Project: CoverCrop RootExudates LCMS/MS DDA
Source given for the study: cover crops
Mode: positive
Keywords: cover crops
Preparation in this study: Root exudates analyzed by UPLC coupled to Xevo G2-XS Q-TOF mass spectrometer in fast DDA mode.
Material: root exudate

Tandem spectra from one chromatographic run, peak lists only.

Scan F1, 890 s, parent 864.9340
ms2 = {115.073: 31, 194.147: 36, 214.134: 43, 215.140: 33, 244.161: 52, 255.169: 43, 330.887: 34, 389.246: 33, 438.289: 53, 467.821: 31, 487.840: 48, 525.869: 36, 573.145: 41, 583.461: 57, 613.423: 34, 637.904: 100, 670.457: 38, 698.446: 31, 711.459: 36, 713.480: 33, 719.364: 45, 737.898: 41, 757.519: 57, 825.069: 31, 843.213: 31, 852.583: 31, 854.591: 31, 858.963: 69}

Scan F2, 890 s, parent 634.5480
ms2 = {85.103: 7, 115.075: 6, 117.087: 6, 153.082: 9, 171.036: 6, 173.138: 14, 175.141: 7, 217.040: 6, 227.203: 11, 239.154: 6, 283.268: 100, 286.099: 6, 291.218: 9, 294.124: 15, 361.231: 6, 422.273: 6, 473.313: 6, 561.364: 7, 591.270: 6, 594.365: 6, 599.482: 6, 607.357: 6, 617.606: 6, 623.457: 6}

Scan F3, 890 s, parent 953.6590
ms2 = {282.200: 8, 361.026: 7, 394.306: 27, 453.532: 5, 625.535: 6, 692.596: 5, 751.128: 6, 771.657: 6, 820.202: 5, 828.084: 8, 830.699: 6, 953.652: 100}

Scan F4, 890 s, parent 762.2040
ms2 = {175.132: 42, 221.083: 36, 281.056: 75, 283.058: 28, 284.045: 37, 284.061: 38, 285.057: 29, 291.219: 33, 302.205: 28, 343.019: 44, 348.981: 43, 355.067: 53, 356.066: 39, 357.061: 77, 364.903: 26, 375.100: 23, 403.226: 22, 430.097: 38, 431.092: 62, 432.087: 35, 433.084: 100, 438.283: 27, 496.325: 22, 505.116: 24, 506.126: 30, 516.349: 34, 717.719: 35, 720.947: 39}

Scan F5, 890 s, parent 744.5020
ms2 = {59.052: 35, 171.129: 100, 250.901: 35, 279.089: 41, 279.170: 39, 319.228: 37, 346.984: 49, 386.988: 43, 389.700: 47, 448.310: 49, 506.162: 39, 525.987: 41, 559.532: 51, 564.369: 53, 576.367: 35, 643.351: 69, 644.186: 49, 659.576: 41, 679.472: 41, 699.381: 49, 699.404: 39, 700.484: 41, 708.448: 35, 738.513: 51, 739.472: 65}

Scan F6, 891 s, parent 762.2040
ms2 = {175.146: 31, 205.059: 23, 208.039: 29, 221.082: 31, 267.010: 17, 277.936: 28, 281.054: 68, 282.047: 36, 282.064: 44, 283.049: 100, 331.223: 17, 356.063: 20, 356.077: 81, 358.059: 17, 417.054: 19, 430.101: 18, 431.088: 24, 432.093: 45, 438.789: 18, 467.305: 27, 505.116: 37, 506.104: 36, 506.126: 50, 506.355: 19, 622.497: 16, 661.474: 61, 678.400: 27, 746.204: 21}

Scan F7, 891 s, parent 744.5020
ms2 = {87.044: 28, 148.075: 35, 195.109: 88, 230.149: 29, 385.260: 28, 407.363: 100, 423.081: 29, 447.292: 30, 520.056: 30, 527.984: 26, 544.934: 33, 564.398: 26, 588.242: 35, 605.400: 29, 609.412: 35, 629.077: 33, 635.026: 41, 637.409: 26, 643.467: 26, 662.451: 29, 685.592: 29, 699.425: 64, 699.451: 32, 711.131: 29, 711.499: 30, 724.367: 41, 730.156: 41, 744.494: 29}

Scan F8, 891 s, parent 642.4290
ms2 = {179.118: 25, 187.108: 24, 221.134: 26, 227.150: 24, 232.163: 23, 277.930: 24, 297.200: 30, 315.184: 39, 315.200: 44, 316.196: 20, 317.208: 20, 344.216: 23, 373.220: 32, 403.264: 45, 429.288: 30, 445.256: 25, 460.299: 35, 486.146: 41, 488.341: 100, 552.117: 20, 558.027: 20, 563.371: 38, 567.332: 23, 574.874: 20, 602.354: 22, 640.416: 20, 642.436: 44}

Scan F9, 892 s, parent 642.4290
ms2 = {133.090: 25, 187.105: 32, 187.125: 29, 225.132: 19, 245.080: 35, 265.190: 18, 283.208: 26, 284.226: 25, 315.196: 100, 315.212: 70, 316.194: 19, 444.037: 24, 525.853: 55, 575.897: 21, 576.381: 24, 601.453: 22, 613.165: 21, 637.881: 18, 639.040: 24, 642.438: 19}

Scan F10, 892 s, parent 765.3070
ms2 = {81.036: 59, 102.082: 100, 195.109: 78, 260.091: 57, 279.172: 54, 283.046: 49, 284.038: 49, 288.714: 51, 309.285: 49, 359.073: 49, 389.252: 54, 434.107: 57, 467.378: 65, 506.351: 51, 518.901: 57, 535.329: 62, 649.842: 49, 657.761: 100, 702.560: 54, 719.478: 68, 725.541: 57, 733.564: 95, 737.520: 49}

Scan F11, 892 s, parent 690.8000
ms2 = {87.043: 76, 117.089: 68, 216.145: 100, 239.154: 47, 357.076: 63, 390.251: 50, 391.213: 55, 409.305: 58, 417.262: 55, 421.926: 71, 433.448: 55, 447.282: 47, 505.330: 47, 524.864: 53, 525.346: 50, 541.321: 53, 545.358: 63, 577.028: 87, 621.384: 82, 621.428: 50, 656.182: 53, 662.448: 66}

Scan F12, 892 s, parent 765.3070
ms2 = {73.065: 43, 199.168: 45, 212.119: 84, 225.062: 43, 283.047: 55, 335.999: 48, 343.223: 45, 346.026: 57, 360.076: 100, 373.150: 41, 377.227: 55, 419.760: 45, 485.039: 57, 487.463: 64, 518.803: 66, 523.383: 45, 534.938: 70, 582.391: 59, 596.167: 48, 598.321: 55, 605.058: 80, 634.430: 59, 653.358: 64, 653.395: 45, 665.578: 59, 693.810: 61, 733.869: 82, 745.468: 55}
